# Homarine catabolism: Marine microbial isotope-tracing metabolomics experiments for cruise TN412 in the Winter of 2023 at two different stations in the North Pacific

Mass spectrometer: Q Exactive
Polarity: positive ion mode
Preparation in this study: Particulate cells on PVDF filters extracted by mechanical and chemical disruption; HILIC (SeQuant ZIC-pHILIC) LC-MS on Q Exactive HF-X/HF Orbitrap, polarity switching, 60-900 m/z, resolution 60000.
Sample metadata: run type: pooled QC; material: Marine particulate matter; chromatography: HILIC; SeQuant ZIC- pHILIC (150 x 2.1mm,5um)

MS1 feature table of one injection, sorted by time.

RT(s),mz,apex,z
137,246.171,7.1e4,-
137,392.244,7.0e4,-
137,103.087,6.9e4,-
137,306.182,6.9e4,-
137,181.086,6.4e4,-
137,162.113,6.4e4,-
137,180.102,6.2e4,-
137,322.186,6.2e4,-
137,217.155,5.9e4,-
137,288.181,5.8e4,-
137,272.233,5.7e4,-
137,308.171,5.6e4,-
137,260.150,5.6e4,-
137,412.269,5.3e4,-
137,274.165,5.3e4,-
137,258.170,5.3e4,-
137,310.150,5.2e4,-
137,257.101,5.2e4,-
137,246.134,5.1e4,-
137,127.087,5.1e4,-
137,304.176,4.8e4,-
137,306.191,4.7e4,-
137,272.150,4.7e4,-
137,109.065,4.7e4,-
137,300.202,4.4e4,-
137,350.182,4.4e4,-
137,370.259,4.1e4,-
137,209.165,4.1e4,-
137,199.097,4.1e4,-
137,107.086,3.8e4,-
137,231.087,3.8e4,-
137,320.207,3.7e4,-
137,165.091,3.6e4,-
137,300.145,3.6e4,-
137,189.124,3.5e4,-
137,244.264,3.2e4,-
137,119.086,3.1e4,-
137,300.181,2.6e4,-
137,97.040,2.5e4,-
137,222.113,2.4e4,-
138,433.259,2.0e5,1
138,130.087,1.9e5,-
138,308.207,1.8e5,-
138,312.166,1.8e5,-
138,211.097,1.2e5,-
138,358.208,1.1e5,-
138,362.254,1.1e5,-
138,264.144,1.0e5,-
138,245.139,1.0e5,-
138,232.155,9.6e4,-
138,204.123,9.0e4,-
138,294.155,8.9e4,-
138,165.114,7.7e4,-
138,261.121,7.6e4,-
138,326.181,7.5e4,-
138,426.197,7.4e4,-
138,227.139,6.9e4,-
138,187.097,6.9e4,-
138,188.128,6.8e4,-
138,471.215,6.7e4,-
138,277.095,6.7e4,-
138,315.301,6.6e4,-
138,225.134,6.4e4,-
138,264.181,6.2e4,-
138,183.102,6.0e4,-
138,156.102,6.0e4,-
138,229.155,5.3e4,-
138,166.087,5.3e4,-
138,211.108,5.2e4,-
138,190.073,5.0e4,-
138,306.155,4.8e4,-
138,123.081,4.6e4,-
138,278.160,4.5e4,-
138,155.107,4.4e4,-
138,138.066,4.4e4,-
138,186.113,4.4e4,-
138,210.113,4.1e4,-
138,318.191,4.1e4,-
138,230.140,3.8e4,-
138,101.060,3.8e4,-
138,181.123,3.7e4,-
138,286.165,3.4e4,-
138,173.129,3.3e4,-
138,368.192,3.3e4,-
138,318.155,3.0e4,-
138,81.071,2.9e4,-
138,287.233,2.9e4,-
138,141.091,2.9e4,-
138,384.238,2.8e4,-
139,192.123,1.3e5,-
139,178.087,9.6e4,-
139,194.118,9.3e4,-
139,228.123,7.5e4,-
139,281.123,7.4e4,-
139,139.018,5.4e4,-
139,154.087,4.7e4,-
139,394.190,4.6e4,-
139,184.134,4.5e4,-
139,160.097,4.0e4,-
139,248.164,3.7e4,-
